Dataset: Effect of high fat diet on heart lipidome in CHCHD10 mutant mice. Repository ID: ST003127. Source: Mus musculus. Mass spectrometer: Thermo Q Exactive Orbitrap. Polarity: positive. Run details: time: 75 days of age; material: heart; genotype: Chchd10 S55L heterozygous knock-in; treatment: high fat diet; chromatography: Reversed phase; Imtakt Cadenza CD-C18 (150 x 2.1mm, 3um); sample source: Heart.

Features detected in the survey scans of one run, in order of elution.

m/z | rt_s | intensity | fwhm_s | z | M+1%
636.477 | 377 | 8.6e5 | 8 | 2 | 82
780.559 | 377 | 8.5e5 | 7 | 3 | 93
619.367 | 377 | 8.4e5 | 9 | - | -
1078.764 | 377 | 6.1e5 | 6 | - | -
1088.775 | 377 | 6.1e5 | 8 | 2 | 86
1037.729 | 377 | 5.7e5 | 6 | 2 | 64
732.529 | 377 | 5.5e5 | 8 | 3 | 78
624.422 | 377 | 5.0e5 | 5 | - | -
660.467 | 377 | 3.7e5 | 5 | - | -
652.219 | 377 | 3.4e5 | 9 | - | -
1050.745 | 378 | 5.0e6 | 6 | 1 | 50
1072.727 | 378 | 2.0e6 | 6 | 1 | 46
652.417 | 378 | 1.2e6 | 8 | 1 | 46
566.347 | 378 | 1.0e6 | 8 | - | -
527.386 | 378 | 9.9e5 | 8 | - | -
570.352 | 378 | 8.9e5 | 10 | - | -
511.389 | 378 | 8.6e5 | 7 | 1 | 46
1043.701 | 378 | 7.6e5 | 6 | 1 | 44
636.358 | 378 | 6.5e5 | 10 | 1 | 45
486.345 | 378 | 6.3e5 | 7 | - | -
671.337 | 378 | 5.9e5 | 6 | - | -
786.599 | 378 | 4.4e5 | 9 | - | -
815.580 | 378 | 4.3e5 | 5 | - | -
1095.744 | 378 | 4.2e5 | 6 | - | -
1162.324 | 378 | 4.1e5 | 9 | - | -
538.313 | 378 | 3.7e5 | 14 | - | -
615.696 | 378 | 3.4e5 | 12 | - | -
560.310 | 380 | 3.9e6 | 8 | 1 | 29
731.861 | 380 | 1.0e6 | 9 | 1 | 43
595.317 | 380 | 9.7e5 | 10 | 1 | 33
556.440 | 380 | 8.0e5 | 7 | 1 | 18
765.884 | 380 | 6.6e5 | 10 | 3 | 129
814.583 | 380 | 5.9e5 | 10 | 3 | 81
683.163 | 380 | 5.7e5 | 9 | 3 | 142
293.247 | 380 | 4.5e5 | 12 | - | -
613.351 | 380 | 4.4e5 | 9 | - | -
641.212 | 380 | 4.1e5 | 10 | - | -
722.458 | 380 | 3.3e5 | 14 | - | -
652.332 | 380 | 3.2e5 | 7 | - | -
286.310 | 381 | 9.1e5 | 8 | 1 | 15
1004.664 | 381 | 6.0e5 | 6 | 1 | 77
982.682 | 381 | 5.5e5 | 7 | 1 | 79
684.503 | 381 | 4.2e5 | 8 | - | -
646.407 | 381 | 4.0e5 | 13 | 1 | 42
509.302 | 381 | 3.9e5 | 6 | - | -
487.320 | 381 | 3.3e5 | 8 | - | -
612.323 | 381 | 3.2e5 | 6 | - | -
717.186 | 382 | 7.1e5 | 8 | 3 | 104
799.906 | 382 | 6.6e5 | 7 | 3 | 104
463.130 | 382 | 4.4e5 | 7 | 1 | 33
815.250 | 382 | 4.0e5 | 4 | - | -
1066.762 | 382 | 3.9e5 | 9 | 2 | 113
687.511 | 382 | 3.6e5 | 9 | 2 | 64
704.448 | 382 | 3.5e5 | 7 | 1 | 44
445.120 | 382 | 3.2e5 | 7 | - | -
476.274 | 383 | 3.6e6 | 8 | 1 | 25
498.256 | 383 | 8.9e5 | 7 | 1 | 24
436.281 | 383 | 7.0e5 | 7 | - | -
634.407 | 383 | 5.2e5 | 14 | 1 | 47
313.273 | 383 | 5.0e5 | 8 | - | -
907.578 | 383 | 4.3e5 | 6 | - | -
1118.296 | 383 | 3.9e5 | 9 | 2 | 74
715.365 | 383 | 3.7e5 | 8 | 1 | 39
558.318 | 383 | 3.4e5 | 8 | - | -
667.375 | 383 | 3.3e5 | 8 | - | -
608.391 | 384 | 9.6e5 | 15 | 1 | 37
751.209 | 384 | 6.2e5 | 9 | 3 | 138
492.248 | 384 | 5.6e5 | 8 | - | -
833.929 | 384 | 5.5e5 | 7 | 3 | 79
414.357 | 384 | 5.3e5 | 9 | 1 | 30
496.398 | 385 | 1.6e6 | 12 | 1 | 32
621.332 | 385 | 1.6e6 | 9 | 1 | 35
512.415 | 385 | 7.1e5 | 11 | 1 | 32
643.314 | 385 | 4.4e5 | 12 | 1 | 38
702.510 | 385 | 3.7e5 | 9 | 3 | 138
309.242 | 387 | 8.7e5 | 19 | 1 | 21
392.313 | 387 | 8.6e5 | 12 | 1 | 22
819.254 | 387 | 4.9e5 | 12 | 3 | 112
665.498 | 387 | 4.8e5 | 9 | 2 | 64
736.533 | 387 | 4.7e5 | 12 | 3 | 123
638.438 | 388 | 4.1e6 | 8 | 1 | 34
415.388 | 388 | 6.8e5 | 12 | 1 | 33
940.636 | 388 | 6.0e5 | 7 | 1 | 50
408.287 | 388 | 5.9e5 | 12 | 1 | 24
785.231 | 388 | 5.6e5 | 9 | 3 | 119
622.407 | 389 | 2.9e6 | 9 | 1 | 38
688.415 | 389 | 2.0e6 | 8 | 1 | 34
564.365 | 389 | 8.2e5 | 14 | 1 | 43
660.420 | 389 | 7.6e5 | 11 | 1 | 53
704.388 | 389 | 7.2e5 | 6 | 1 | 42
619.200 | 389 | 3.9e5 | 8 | - | -
973.696 | 390 | 4.4e6 | 7 | 1 | 56
540.365 | 390 | 3.1e6 | 8 | 1 | 29
538.349 | 390 | 3.0e6 | 7 | 1 | 33
995.677 | 390 | 2.2e6 | 6 | 1 | 50
531.315 | 390 | 1.8e6 | 9 | 1 | 24
346.333 | 390 | 1.1e6 | 8 | 1 | 22
1017.659 | 390 | 8.2e5 | 7 | 1 | 56
644.389 | 390 | 4.4e5 | 8 | 3 | 72
319.299 | 390 | 4.4e5 | 12 | - | -
547.290 | 390 | 4.2e5 | 9 | - | -
672.422 | 390 | 4.1e5 | 9 | 1 | 47
1037.725 | 390 | 3.8e5 | 7 | 1 | 58
478.388 | 390 | 3.7e5 | 8 | 1 | 45
486.345 | 391 | 4.2e6 | 8 | - | -
525.308 | 391 | 2.5e6 | 7 | - | -
336.325 | 391 | 2.4e6 | 9 | 1 | 25
469.341 | 391 | 1.3e6 | 8 | 1 | 30
508.327 | 391 | 7.5e5 | 8 | - | -
972.690 | 391 | 6.0e5 | 6 | - | -
562.347 | 391 | 5.7e5 | 9 | 1 | 41
468.389 | 391 | 5.5e5 | 12 | 1 | 35
770.556 | 391 | 5.1e5 | 11 | 3 | 131
482.405 | 391 | 5.0e5 | 73 | - | -
399.394 | 391 | 4.1e5 | 7 | - | -
339.289 | 391 | 3.9e5 | 11 | - | -
721.858 | 391 | 3.7e5 | 11 | 3 | 138
687.835 | 391 | 3.5e5 | 7 | 3 | 88
1030.682 | 391 | 3.5e5 | 6 | - | -
853.276 | 391 | 3.2e5 | 12 | 3 | 170
502.289 | 392 | 3.4e6 | 8 | 1 | 23
966.651 | 392 | 2.0e6 | 6 | 1 | 51
376.318 | 392 | 1.1e6 | 8 | 1 | 30
988.633 | 392 | 1.0e6 | 6 | 1 | 60
570.352 | 392 | 9.7e5 | 7 | 1 | 39
518.265 | 392 | 7.3e5 | 7 | 1 | 26
511.358 | 392 | 5.2e5 | 11 | - | -
1010.615 | 392 | 4.3e5 | 6 | - | -
462.297 | 392 | 4.1e5 | 8 | - | -
392.292 | 392 | 3.9e5 | 8 | - | -
586.327 | 392 | 3.6e5 | 7 | - | -
665.449 | 392 | 3.4e5 | 7 | - | -
804.578 | 394 | 5.7e5 | 8 | 3 | 147
524.272 | 394 | 5.5e5 | 9 | 1 | 32
692.448 | 394 | 5.1e5 | 8 | 1 | 45
648.422 | 394 | 5.0e5 | 11 | 1 | 50
838.600 | 394 | 4.1e5 | 12 | 3 | 148
959.607 | 394 | 3.4e5 | 6 | 1 | 51
644.967 | 394 | 3.2e5 | 9 | 2 | 54
502.326 | 395 | 1.3e6 | 8 | 1 | 32
1109.661 | 395 | 7.4e5 | 6 | 1 | 51
518.300 | 395 | 6.3e5 | 6 | 1 | 25
755.880 | 395 | 5.4e5 | 11 | 3 | 104
1087.678 | 395 | 5.2e5 | 7 | 1 | 63
601.334 | 397 | 5.8e6 | 8 | 1 | 31
623.316 | 397 | 3.7e6 | 9 | 1 | 32
341.304 | 397 | 1.5e6 | 9 | 1 | 23
742.500 | 397 | 6.8e5 | 8 | 1 | 48
639.288 | 397 | 5.5e5 | 7 | - | -
565.313 | 397 | 3.4e5 | 9 | 1 | 36
714.467 | 398 | 2.1e6 | 8 | 1 | 48
645.298 | 398 | 9.8e5 | 8 | 1 | 28
789.903 | 398 | 5.3e5 | 9 | 3 | 120
719.423 | 398 | 4.6e5 | 8 | 1 | 39
872.623 | 398 | 3.2e5 | 8 | 3 | 118
312.362 | 398 | 3.1e5 | 11 | - | -
636.423 | 399 | 3.1e6 | 11 | 1 | 36
735.397 | 399 | 5.3e5 | 8 | 1 | 44
823.925 | 399 | 4.0e5 | 12 | 3 | 135
424.362 | 399 | 3.6e5 | 13 | 1 | 25
619.314 | 399 | 3.3e5 | 9 | 1 | 40
738.424 | 401 | 5.5e6 | 8 | 1 | 42
659.286 | 401 | 4.0e6 | 9 | 1 | 36
675.260 | 401 | 4.0e6 | 8 | 1 | 39
697.360 | 401 | 3.2e6 | 7 | 1 | 37
724.409 | 401 | 2.9e6 | 8 | 1 | 42
681.341 | 401 | 1.7e6 | 8 | - | -
696.380 | 401 | 1.0e6 | 9 | - | -
710.393 | 401 | 1.0e6 | 9 | 1 | 43
548.295 | 401 | 9.8e5 | 9 | 1 | 26
695.357 | 401 | 7.5e5 | 8 | - | -
775.228 | 401 | 4.1e5 | 11 | 3 | 118
857.949 | 401 | 4.1e5 | 9 | 3 | 114
648.221 | 401 | 3.9e5 | 8 | 2 | 40
526.313 | 402 | 3.9e6 | 9 | 1 | 30
352.320 | 402 | 2.7e6 | 8 | 1 | 25
700.313 | 402 | 1.1e6 | 7 | 1 | 34
597.333 | 402 | 1.0e6 | 11 | 1 | 31
335.294 | 402 | 5.8e5 | 8 | 1 | 29
741.205 | 402 | 3.8e5 | 11 | 3 | 116
570.277 | 402 | 3.6e5 | 8 | - | -
374.302 | 403 | 5.7e5 | 9 | 1 | 24
358.367 | 404 | 2.8e6 | 8 | 1 | 24
506.360 | 404 | 1.2e6 | 8 | 1 | 33
843.273 | 404 | 4.5e5 | 10 | 3 | 107
809.250 | 404 | 4.1e5 | 11 | 3 | 135
482.360 | 405 | 5.8e6 | 8 | 1 | 25
645.330 | 405 | 5.7e5 | 12 | 1 | 45
425.266 | 405 | 5.5e5 | 10 | 1 | 28
441.239 | 405 | 5.0e5 | 15 | 1 | 29
662.439 | 405 | 4.0e5 | 14 | 1 | 34
504.341 | 405 | 3.5e5 | 8 | 1 | 21
614.483 | 405 | 3.4e5 | 45 | 1 | 36
452.373 | 407 | 4.7e6 | 8 | 1 | 29
623.348 | 407 | 1.9e6 | 10 | 1 | 52
532.337 | 407 | 6.7e5 | 8 | 1 | 32
794.575 | 407 | 3.4e5 | 12 | 3 | 121
324.289 | 408 | 7.4e5 | 8 | 1 | 22
536.371 | 413 | 3.9e5 | 8 | 1 | 31
508.376 | 414 | 2.4e6 | 8 | 1 | 30
